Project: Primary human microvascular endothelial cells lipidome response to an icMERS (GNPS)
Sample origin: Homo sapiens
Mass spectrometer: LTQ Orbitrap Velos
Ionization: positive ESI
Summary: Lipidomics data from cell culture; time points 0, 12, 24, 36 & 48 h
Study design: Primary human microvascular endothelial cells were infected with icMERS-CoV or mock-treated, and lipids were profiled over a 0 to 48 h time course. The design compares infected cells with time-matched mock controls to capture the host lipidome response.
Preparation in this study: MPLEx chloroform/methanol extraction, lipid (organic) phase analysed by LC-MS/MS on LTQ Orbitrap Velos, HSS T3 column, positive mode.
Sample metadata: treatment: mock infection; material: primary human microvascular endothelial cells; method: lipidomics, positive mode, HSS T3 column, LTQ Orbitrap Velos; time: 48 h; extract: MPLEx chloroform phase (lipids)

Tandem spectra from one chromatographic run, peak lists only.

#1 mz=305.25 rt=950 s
287.2171[100] | 183.1213[59] | 305.2457[22] | 123.0919[21] | 165.1204[14] | 127.1509[14] | 269.1822[12] | 149.0596[9] | 247.2642[8] | 151.1279[8]

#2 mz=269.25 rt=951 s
251.1976[100] | 233.2357[62] | 227.2624[10] | 127.0746[8] | 149.1219[7] | 213.1596[6] | 223.2725[6] | 181.1138[6] | 209.1920[5] | 167.0877[5]

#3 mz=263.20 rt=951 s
263.1997[100] | 175.1110[15] | 151.0748[9] | 135.0799[9] | 165.0905[8] | 179.1060[7] | 245.2256[7] | 245.1893[6] | 149.0956[6] | 123.1163[5]

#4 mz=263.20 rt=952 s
245.2090[100] | 175.1084[23] | 123.1493[16] | 149.1416[13] | 207.1737[11] | 151.1073[11] | 135.1774[10] | 165.1197[10] | 189.2151[9] | 205.2257[7]

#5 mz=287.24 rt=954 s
269.2385[100] | 217.1675[16] | 231.1702[14] | 201.1837[14] | 203.1911[11] | 245.2448[11] | 229.2866[10] | 149.1293[9] | 135.0803[8] | 243.2327[8]

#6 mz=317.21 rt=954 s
317.2094[100] | 191.1059[21] | 149.0592[19] | 135.0798[14] | 233.1162[8] | 299.1994[8] | 187.1111[6] | 259.1686[5] | 271.2048[5] | 261.1475[5]

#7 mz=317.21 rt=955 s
299.2144[100] | 195.0849[32] | 233.1098[31] | 289.2025[28] | 261.0969[25] | 149.0231[22] | 271.1949[22] | 191.1247[21] | 135.0458[14] | 300.3164[13]

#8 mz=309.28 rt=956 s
291.2377[100] | 135.0629[35] | 251.2323[28] | 273.2238[24] | 109.0646[14] | 175.1911[13] | 253.1103[12] | 151.1253[12] | 173.0619[12] | 165.1555[11]

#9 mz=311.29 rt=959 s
151.1446[100] | 293.2541[83] | 275.2598[81] | 109.1104[46] | 165.1734[42] | 123.1240[33] | 191.2048[30] | 137.1459[27] | 95.1013[26] | 233.2407[24]

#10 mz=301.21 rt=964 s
301.2121[100] | 217.0964[71] | 283.2239[59] | 245.1237[22] | 140.1491[20] | 149.0820[19] | 255.2374[18] | 189.2216[17] | 201.2549[16] | 243.2927[14]

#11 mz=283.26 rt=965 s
265.2203[100] | 247.2303[51] | 227.0754[26] | 123.0926[14] | 151.1420[14] | 137.1204[11] | 109.1425[9] | 177.1964[9] | 163.1234[8] | 191.2114[8]

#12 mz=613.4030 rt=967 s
481.3674[100] | 298.1464[81] | 399.2640[73] | 416.2313[36] | 216.0741[29] | 595.4326[18] | 538.3743[18] | 596.3396[16] | 501.4962[14] | 198.2308[13]

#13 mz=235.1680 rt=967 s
235.1683[100] | 161.0954[16] | 151.0747[11] | 165.0904[10] | 135.0799[7] | 95.0848[7] | 179.1059[6] | 217.1578[5] | 137.0591[4] | 193.1215[3]

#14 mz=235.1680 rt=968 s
217.1616[100] | 151.0775[53] | 165.0744[47] | 179.1181[30] | 161.1981[24] | 193.0928[21] | 207.1928[21] | 137.0990[21] | 97.0944[16] | 83.0885[13]

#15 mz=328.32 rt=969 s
310.3354[100] | 311.2568[30] | 206.1197[8] | 205.0832[6] | 187.1421[6] | 269.2386[5] | 300.3100[4]

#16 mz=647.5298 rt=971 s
535.4948[100] | 508.4855[67] | 600.6230[31] | 563.5282[21] | 629.5389[20] | 526.5372[9] | 545.4847[8] | 536.4615[7] | 630.5473[6] | 547.7091[6]

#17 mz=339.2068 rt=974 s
283.0997[100] | 321.2547[77] | 293.2390[14] | 303.2545[6]

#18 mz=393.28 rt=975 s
376.2965[100] | 375.3538[38]

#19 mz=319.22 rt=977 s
301.2148[100] | 197.1585[26] | 217.1267[19] | 149.0706[16] | 151.0739[9] | 273.2516[9] | 179.2245[8] | 191.1637[8] | 263.2325[7] | 283.2067[4]

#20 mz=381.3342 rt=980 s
363.3557[100] | 345.3371[14] | 151.1654[5] | 364.4072[4] | 335.3600[4]

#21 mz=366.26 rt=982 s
348.3085[100] | 349.2825[45] | 330.3385[17] | 297.1792[15] | 308.2949[10] | 338.3133[7] | 254.1719[6] | 310.1992[5] | 331.3404[5] | 334.3789[5]

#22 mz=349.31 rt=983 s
331.2842[100] | 191.1788[17] | 123.0504[16] | 291.2725[16] | 109.0728[15] | 151.1700[13] | 149.1069[12] | 313.3587[11] | 293.2106[11] | 137.1470[9]

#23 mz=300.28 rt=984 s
140.1428[100] | 282.3145[44] | 263.7322[41] | 239.2360[24] | 264.2342[8] | 282.2795[5] | 123.1163[4]

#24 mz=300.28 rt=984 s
282.2731[100] | 140.1235[95] | 263.8456[54] | 239.2672[36] | 283.1682[23] | 291.8824[20] | 217.2151[10] | 272.1873[5] | 265.1942[4] | 254.2518[4]

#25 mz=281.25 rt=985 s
263.2065[100] | 245.2438[32] | 207.0363[18] | 223.2287[18] | 264.1967[12] | 123.1553[12] | 137.1056[9] | 205.0925[9] | 151.1675[9] | 155.0529[8]

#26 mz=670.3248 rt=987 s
579.2252[100] | 597.2350[90] | 635.2864[51] | 653.2955[49] | 581.2408[43] | 525.1765[24] | 523.1583[24] | 541.1729[11] | 184.0722[9] | 393.0834[6]

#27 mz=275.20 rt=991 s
257.1916[100] | 191.1176[79] | 205.1678[36] | 219.1151[33] | 149.0838[25] | 177.1868[18] | 107.0655[15] | 258.1780[15] | 153.0932[12] | 163.1871[11]

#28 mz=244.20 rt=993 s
227.1460[100] | 226.1066[91] | 209.2171[23] | 189.1226[21] | 203.1154[20] | 216.2220[12] | 201.1728[10] | 185.1425[9] | 149.0004[9] | 182.2197[7]

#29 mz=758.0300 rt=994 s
722.5276[100] | 646.5927[76] | 740.5584[69] | 340.0945[45] | 741.4120[37] | 739.7556[28] | 723.4911[27] | 728.1359[24] | 645.6238[22] | 503.3322[21]

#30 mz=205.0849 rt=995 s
149.0679[100] | 135.0913[55] | 163.0977[19] | 121.1202[15] | 187.2026[12] | 109.1242[9] | 123.1398[7] | 147.1801[7] | 162.0723[4]

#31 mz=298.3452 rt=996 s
280.2442[100] | 270.2488[79] | 281.2133[41] | 263.2836[18] | 262.2844[11] | 239.2811[7] | 253.2119[6] | 123.0789[4] | 256.3134[4]

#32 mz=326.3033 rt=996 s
326.3043[100] | 298.3092[76] | 284.2938[16]

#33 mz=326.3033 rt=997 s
298.2990[100] | 308.3622[32] | 309.3020[28] | 183.1022[27] | 284.3403[15] | 291.3091[7] | 270.2173[5]

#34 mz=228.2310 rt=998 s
211.2142[100] | 193.1959[77] | 175.1993[37] | 210.2019[37] | 192.2299[10] | 170.1732[8] | 166.1564[6] | 169.1963[5]

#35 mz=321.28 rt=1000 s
303.2437[100] | 209.1545[27] | 285.2531[13] | 263.2808[13] | 265.1240[13] | 149.0098[11] | 237.2932[10] | 163.1468[9] | 304.2363[9] | 151.1241[9]

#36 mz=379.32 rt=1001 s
361.2911[100] | 257.1812[38] | 343.3220[11] | 251.2227[7] | 321.3430[6] | 333.3474[6] | 235.2824[5] | 149.0852[5] | 109.0968[5] | 291.2210[4]

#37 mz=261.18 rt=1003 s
243.1866[100] | 177.1445[69] | 191.1123[56] | 107.0437[52] | 205.2217[38] | 149.0233[29] | 135.1246[22] | 203.2108[17] | 217.1527[16] | 163.1340[15]

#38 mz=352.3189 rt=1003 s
335.2930[100] | 95.0849[30] | 109.1006[28] | 123.1163[22] | 352.3223[21] | 317.2828[20] | 142.1584[11] | 137.1319[11] | 141.1270[9] | 161.1318[8]

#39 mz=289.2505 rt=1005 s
271.2105[100] | 215.1700[33] | 233.1416[31] | 217.2388[14] | 191.1284[12] | 205.1215[11] | 163.1484[10] | 149.0984[10] | 219.2360[9] | 177.0794[8]

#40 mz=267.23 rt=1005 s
267.2308[100] | 249.2206[33] | 183.1374[19] | 137.1321[18] | 123.1164[18] | 109.1006[16] | 95.0849[14] | 151.1476[13] | 165.1268[9] | 231.2102[8]

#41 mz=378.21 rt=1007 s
360.2790[100] | 361.2638[41] | 333.3182[18] | 332.3377[17] | 322.3589[12] | 320.3915[12] | 97.1003[11] | 248.1887[10] | 115.0744[10] | 304.2789[10]

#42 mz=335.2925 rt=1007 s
335.2921[100] | 123.1163[18] | 109.1007[15] | 95.0849[15] | 317.2820[11] | 149.0592[10] | 137.1319[8] | 121.1006[6] | 137.0957[6] | 149.1316[5]

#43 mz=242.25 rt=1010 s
225.2276[100] | 224.0807[99] | 189.2342[33] | 200.1639[22] | 210.2341[19] | 201.1595[15] | 155.0395[12] | 214.1548[10] | 196.1132[10] | 143.1387[9]

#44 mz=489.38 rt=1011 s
489.3768[100] | 105.0693[51] | 377.2520[19] | 119.0486[6]

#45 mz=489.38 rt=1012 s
377.2766[100] | 383.2029[37] | 293.0714[28] | 369.1991[27] | 471.3326[18] | 105.0822[15] | 229.1166[13] | 119.0189[10] | 265.0930[10] | 247.1433[8]

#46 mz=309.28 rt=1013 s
291.2650[100] | 251.2374[30] | 273.2612[27] | 109.1017[15] | 253.1869[12] | 151.1525[12] | 165.1252[10] | 277.2902[8] | 292.2938[7] | 149.1722[6]

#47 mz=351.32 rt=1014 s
333.2766[100] | 315.2845[20] | 151.1398[14] | 109.0935[10] | 334.2653[9] | 191.2451[7] | 295.1580[6] | 123.0498[5] | 229.1122[5] | 305.2537[5]

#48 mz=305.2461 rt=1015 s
287.2403[100] | 269.3014[12] | 183.1328[11] | 123.1526[8] | 151.1135[7] | 249.1351[6] | 165.1237[6] | 217.1928[6] | 259.2459[5] | 221.1298[5]

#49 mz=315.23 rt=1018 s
297.2571[100] | 117.0560[51] | 149.0286[38] | 298.2693[31] | 259.1520[31] | 287.3038[20] | 193.2218[19] | 231.2599[18] | 189.2283[15] | 245.2025[14]

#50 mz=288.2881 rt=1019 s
106.1075[100] | 270.2354[81] | 271.2442[79] | 227.2320[20] | 176.7822[14] | 219.1265[14] | 149.1387[13] | 123.1129[12] | 218.1411[10] | 253.1955[9]

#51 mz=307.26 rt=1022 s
289.2893[100] | 271.2213[14] | 251.1635[13] | 123.0887[9] | 205.2591[9] | 181.1241[9] | 209.1751[9] | 223.2507[8] | 237.1722[7] | 109.1002[7]

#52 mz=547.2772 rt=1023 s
539.9065[100] | 461.3669[70] | 462.3902[60] | 436.3046[41] | 531.3488[37] | 435.3329[32] | 530.4044[31] | 349.2809[18] | 255.2169[18] | 350.3379[10]

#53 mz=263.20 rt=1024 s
245.2061[100] | 175.1070[28] | 123.0866[17] | 149.0781[16] | 179.1289[14] | 151.1379[12] | 135.1002[12] | 189.2407[11] | 207.1093[10] | 165.2124[9]

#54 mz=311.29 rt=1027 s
151.1513[100] | 275.2809[85] | 293.2528[77] | 109.0783[51] | 165.1489[45] | 123.1028[34] | 191.1755[26] | 137.0905[25] | 95.0994[23] | 179.2024[21]

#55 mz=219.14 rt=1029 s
201.1494[100] | 149.0508[59] | 135.0577[56] | 163.1766[25] | 177.1607[22] | 191.1577[13] | 131.1223[13] | 173.1786[11] | 97.1342[10] | 119.0576[8]

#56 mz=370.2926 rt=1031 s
353.2821[100] | 227.1049[84] | 314.2064[9] | 310.3158[6] | 351.6821[5]

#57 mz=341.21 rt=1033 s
219.1371[100] | 163.1111[56] | 298.3090[53] | 135.0798[48] | 341.2127[45] | 149.0591[31] | 151.0747[24] | 299.3126[16] | 201.1266[12] | 149.0955[6]

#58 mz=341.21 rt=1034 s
219.1036[100] | 323.2453[40] | 201.1229[10] | 285.2662[10] | 163.2048[8] | 299.2219[7] | 298.3269[7] | 135.0257[6] | 151.1273[6] | 257.1453[5]

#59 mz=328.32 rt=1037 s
310.3273[100] | 311.2274[34]

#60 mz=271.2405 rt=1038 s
253.2520[100] | 215.1865[55] | 175.1220[25] | 201.1598[25] | 149.1472[22] | 147.1302[21] | 161.1639[20] | 165.1127[19] | 177.1678[17] | 243.2544[14]

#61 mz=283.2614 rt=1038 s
283.2619[100] | 109.1006[16] | 95.0849[15] | 123.1163[12] | 213.1268[10] | 227.0824[9] | 247.2413[8] | 265.2519[8] | 135.1164[8] | 97.1005[7]

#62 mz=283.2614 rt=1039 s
265.2372[100] | 247.2589[36] | 123.1442[12] | 137.1221[10] | 241.1342[8] | 163.1834[7] | 227.1580[7] | 213.1282[7] | 109.1503[6] | 165.1870[6]

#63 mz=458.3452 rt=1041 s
315.1789[100] | 165.0904[91] | 133.0854[86] | 121.0642[67] | 291.2307[47] | 209.1163[35] | 247.2047[29] | 103.0384[28] | 177.1114[16] | 227.1269[11]

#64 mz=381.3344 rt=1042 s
363.3240[100] | 109.1006[50] | 151.1474[33] | 123.1162[31] | 345.3136[22] | 95.0848[20] | 191.1786[19] | 137.1319[17] | 163.1474[16] | 149.1318[14]

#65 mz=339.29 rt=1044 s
283.1663[100] | 321.2915[77] | 293.3168[22] | 303.3496[5] | 322.2733[5]

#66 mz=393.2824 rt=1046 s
376.2778[100] | 375.3510[49] | 337.0925[7] | 376.9395[5]

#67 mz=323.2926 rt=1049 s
305.2744[100] | 287.2808[23] | 123.1272[14] | 265.2636[10] | 267.1755[9] | 165.2050[6] | 277.3318[6] | 109.0777[6] | 149.1694[5] | 239.1811[5]

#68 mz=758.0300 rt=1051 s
722.5831[100] | 740.5810[94] | 339.9813[52] | 646.5054[49] | 741.6015[22] | 739.7547[22] | 645.6326[19] | 255.1960[18] | 282.2098[12] | 281.1486[12]

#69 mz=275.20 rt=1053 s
257.1735[100] | 191.1434[51] | 205.1272[46] | 219.1410[30] | 149.0588[20] | 107.0322[19] | 177.1460[17] | 135.1005[13] | 153.0621[12] | 217.1663[10]

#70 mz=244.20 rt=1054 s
226.1840[100] | 227.1087[81] | 167.1368[27] | 186.0369[19] | 203.1593[16] | 217.1360[16] | 123.1402[16] | 216.2690[15] | 189.2363[14] | 188.1798[13]

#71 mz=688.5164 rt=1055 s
133.0853[100] | 177.1114[28] | 117.0904[14] | 256.2345[6] | 131.0696[6] | 255.2311[6]

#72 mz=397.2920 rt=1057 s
271.1205[100] | 379.2695[20] | 355.2570[12] | 351.2917[6] | 275.1475[4]

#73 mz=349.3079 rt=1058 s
349.3081[100] | 109.1006[38] | 123.1162[27] | 151.1474[22] | 137.1318[16] | 111.1162[16] | 95.0849[15] | 97.0641[14] | 149.1318[12] | 123.0799[12]

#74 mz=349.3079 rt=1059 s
331.3225[100] | 123.1312[23] | 191.1886[21] | 109.1054[20] | 151.1950[18] | 149.1552[17] | 235.2405[14] | 291.2345[13] | 313.3864[12] | 97.1123[12]

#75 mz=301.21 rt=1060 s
217.1148[100] | 283.1931[55] | 189.1794[21] | 245.1539[20] | 149.0679[19] | 255.2502[14] | 243.2254[13] | 140.1707[12] | 231.2286[8] | 227.2452[7]

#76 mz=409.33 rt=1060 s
373.3087[100] | 345.3139[25] | 149.0592[25] | 109.1005[25] | 409.3267[22] | 155.1062[21] | 123.1163[20] | 391.3188[17] | 137.0956[17] | 121.1007[14]

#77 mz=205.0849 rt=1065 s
149.1472[100] | 135.0788[37] | 187.1869[22] | 163.1593[11] | 137.1221[5]

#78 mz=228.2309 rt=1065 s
211.1523[100] | 193.1998[81] | 175.1416[39] | 210.1747[27] | 192.2126[8] | 170.1778[5] | 166.1450[4]

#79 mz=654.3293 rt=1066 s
598.2370[100] | 370.1838[39] | 369.1808[31] | 542.1783[18] | 597.2364[16] | 636.2964[13] | 133.0853[11] | 581.2406[11] | 184.0738[11] | 313.1184[11]

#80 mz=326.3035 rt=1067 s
298.3091[100] | 326.3042[44] | 284.2937[24]

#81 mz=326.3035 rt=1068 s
298.3294[100] | 308.2329[33] | 309.2909[29] | 183.1029[25] | 284.3302[16] | 291.2580[5]

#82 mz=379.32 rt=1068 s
379.3163[100] | 361.3084[40] | 109.1005[21] | 123.1162[12] | 151.1476[11] | 343.2978[11] | 257.1523[8] | 137.1320[8] | 149.1318[7] | 233.2254[7]

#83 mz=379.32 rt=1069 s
361.2816[100] | 343.3085[15] | 251.2068[8] | 257.1768[7] | 323.1680[6] | 333.4017[5] | 151.1123[5] | 362.3188[5] | 235.1736[5] | 319.2335[4]

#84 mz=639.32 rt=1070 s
583.2482[100] | 369.1811[70] | 611.3237[60] | 639.3154[43] | 527.1859[31] | 582.2434[19] | 433.1526[16] | 181.0255[13] | 526.1815[12] | 377.0899[11]

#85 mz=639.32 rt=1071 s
583.3334[100] | 611.3957[91] | 582.4888[22] | 369.1796[9] | 621.3950[5] | 527.3499[5]

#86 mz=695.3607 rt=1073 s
687.1699[100] | 686.4417[72] | 678.5856[70] | 677.4484[55] | 637.3318[36] | 495.3899[21] | 635.5558[21] | 684.0226[18] | 596.0407[15] | 659.4495[15]

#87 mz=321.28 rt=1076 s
303.2738[100] | 209.1624[92] | 321.2818[74] | 263.2401[15] | 265.2050[13] | 123.1139[11] | 285.2737[10] | 149.1779[10] | 237.1839[9] | 275.2441[9]

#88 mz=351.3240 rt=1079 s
333.3070[100] | 151.1861[17] | 315.3167[16] | 191.1548[14] | 109.1005[11] | 123.0835[7] | 334.3486[6] | 295.3196[6] | 193.2408[5] | 149.1509[5]

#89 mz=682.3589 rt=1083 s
637.3281[100] | 665.4883[71] | 255.2310[12] | 673.8189[6] | 664.6166[5]

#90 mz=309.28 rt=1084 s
291.2944[100] | 251.3163[34] | 273.2609[26] | 109.1114[17] | 309.2781[17] | 151.1517[16] | 165.1014[11] | 123.0971[10] | 253.1889[10] | 149.1510[7]

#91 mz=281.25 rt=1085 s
263.2652[100] | 235.2306[28] | 264.2365[21] | 245.2662[21] | 207.1515[20] | 151.1485[11] | 197.1476[11] | 123.0832[8] | 223.2181[8] | 225.1689[8]

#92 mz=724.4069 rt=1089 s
171.1372[100] | 184.0726[13] | 255.2306[5] | 191.0553[5] | 115.0751[5] | 133.0851[4]

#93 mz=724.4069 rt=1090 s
689.3185[100] | 707.5701[83] | 171.1000[47] | 706.5279[43] | 638.3914[39] | 715.6434[28] | 661.5385[26] | 255.2524[25] | 637.4417[21] | 647.4348[16]

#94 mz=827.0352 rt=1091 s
454.0002[100] | 811.0998[64] | 339.9665[43] | 809.7673[7] | 819.3465[7] | 635.4446[7] | 255.3121[6] | 716.6525[5]

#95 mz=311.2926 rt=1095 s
151.1187[100] | 275.2730[81] | 293.2455[69] | 109.1050[45] | 165.1322[41] | 123.0968[32] | 137.1055[27] | 191.1673[26] | 95.0978[23] | 233.1970[22]

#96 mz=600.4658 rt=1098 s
133.0853[100] | 184.0724[36] | 177.1114[25] | 140.1428[17] | 460.4106[11] | 117.0904[10] | 487.4227[9] | 262.0494[9] | 256.2348[9] | 255.2305[8]

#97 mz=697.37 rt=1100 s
639.3171[100] | 697.3779[91] | 355.2219[47] | 133.0853[30] | 611.3273[28] | 591.2678[19] | 177.1112[12] | 340.0067[9] | 369.1832[8] | 184.0741[7]

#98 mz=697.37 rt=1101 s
639.4175[100] | 591.1132[36] | 637.3464[19] | 680.4966[17] | 323.3375[14] | 565.4446[12] | 679.6696[8] | 638.5481[7] | 667.5756[4]

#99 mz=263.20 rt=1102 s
263.1993[100] | 175.1110[19] | 135.0799[19] | 151.0747[17] | 165.0903[14] | 161.0955[13] | 123.1163[11] | 149.0955[10] | 179.1059[8] | 245.2253[8]

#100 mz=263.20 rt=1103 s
245.2029[100] | 175.1387[31] | 149.0875[20] | 123.1564[17] | 135.0772[16] | 179.1372[15] | 161.1017[13] | 151.0795[12] | 165.1127[12] | 189.2290[11]

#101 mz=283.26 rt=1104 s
265.2658[100] | 247.2340[43] | 137.1559[12] | 123.1333[11] | 227.1978[10] | 109.1414[7] | 241.2772[7] | 213.2518[7] | 163.1710[7] | 95.1267[6]

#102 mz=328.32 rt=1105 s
310.3216[100] | 328.3181[42] | 311.2537[18] | 267.3076[8] | 300.3338[5]

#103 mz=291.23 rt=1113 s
291.2303[100] | 273.2202[18] | 109.1004[9] | 123.1161[7] | 245.2255[6] | 273.2572[6] | 255.2094[4] | 95.0850[4] | 151.1472[4] | 235.1684[4]

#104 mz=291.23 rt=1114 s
273.2269[100] | 151.1059[20] | 255.2770[12] | 245.3081[12] | 235.2101[11] | 109.0743[8] | 123.1454[6] | 147.1472[6] | 207.1664[5] | 203.2163[5]

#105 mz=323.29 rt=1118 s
305.2503[100] | 323.2947[29] | 287.2615[22] | 265.2176[16] | 123.1577[14] | 267.2230[10] | 109.1128[8] | 151.1348[7] | 165.0983[6] | 163.1621[5]

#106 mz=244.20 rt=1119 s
227.2172[100] | 226.2368[66] | 167.1846[40] | 216.0972[35] | 174.1004[18] | 188.2070[14] | 123.1399[12] | 202.1182[12] | 189.1897[10] | 149.1016[7]

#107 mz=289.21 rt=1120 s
271.1855[100] | 191.1407[42] | 233.1329[34] | 215.1357[30] | 217.1831[12] | 149.1140[12] | 205.2420[11] | 219.0878[10] | 177.0939[8] | 231.2237[7]

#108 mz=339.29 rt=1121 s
321.3010[100] | 293.3487[26] | 283.2155[17] | 303.3427[8] | 322.3689[5] | 265.1368[4]

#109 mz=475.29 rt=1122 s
419.1961[100] | 363.1679[92] | 401.1856[34] | 307.1080[20] | 345.1235[16] | 307.0719[5] | 457.3655[4]

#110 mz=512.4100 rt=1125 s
133.0853[100] | 177.1114[38] | 327.1998[19] | 495.3875[16] | 257.2468[12] | 301.2722[7] | 117.0904[7] | 221.1373[6] | 283.1740[5] | 169.1944[5]

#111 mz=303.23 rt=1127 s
303.2304[100] | 149.0592[13] | 177.0902[7] | 285.2199[7] | 135.0799[6] | 191.1060[6] | 201.1266[4] | 219.1384[3] | 215.1416[2] | 233.1526[2]

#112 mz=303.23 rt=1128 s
285.2517[100] | 149.0852[21] | 191.1380[21] | 247.0631[20] | 257.2511[17] | 177.1382[16] | 219.2238[15] | 233.2461[9] | 201.2324[9] | 163.1532[8]

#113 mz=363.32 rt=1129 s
307.0971[100] | 345.2767[88] | 363.3147[45] | 195.1254[29] | 257.2960[9] | 123.1008[9] | 133.0224[8] | 177.1766[8] | 151.1085[7] | 251.1740[7]

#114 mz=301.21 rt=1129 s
217.1215[100] | 189.0902[18] | 149.0592[13] | 283.2045[7] | 140.1429[7] | 188.0826[5] | 216.1137[4] | 245.1527[4]

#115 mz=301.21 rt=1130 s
217.1504[100] | 283.2109[60] | 245.2006[18] | 189.1247[14] | 149.1017[11] | 255.2447[9] | 243.2742[9] | 203.1533[9] | 264.2840[7] | 259.2245[7]

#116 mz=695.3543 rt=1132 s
686.4987[100] | 687.1116[37] | 677.6708[26] | 678.5419[13] | 639.2757[11] | 637.3173[9] | 635.3879[8] | 227.1676[6] | 660.5475[5] | 283.2386[4]

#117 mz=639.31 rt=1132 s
583.2468[100] | 527.1847[30] | 582.2436[21] | 639.3121[21] | 526.1818[14] | 369.1811[13] | 611.3243[11] | 394.0883[8] | 395.0902[7] | 393.0851[4]

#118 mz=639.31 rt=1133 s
583.2947[100] | 582.5275[30] | 611.3676[19]
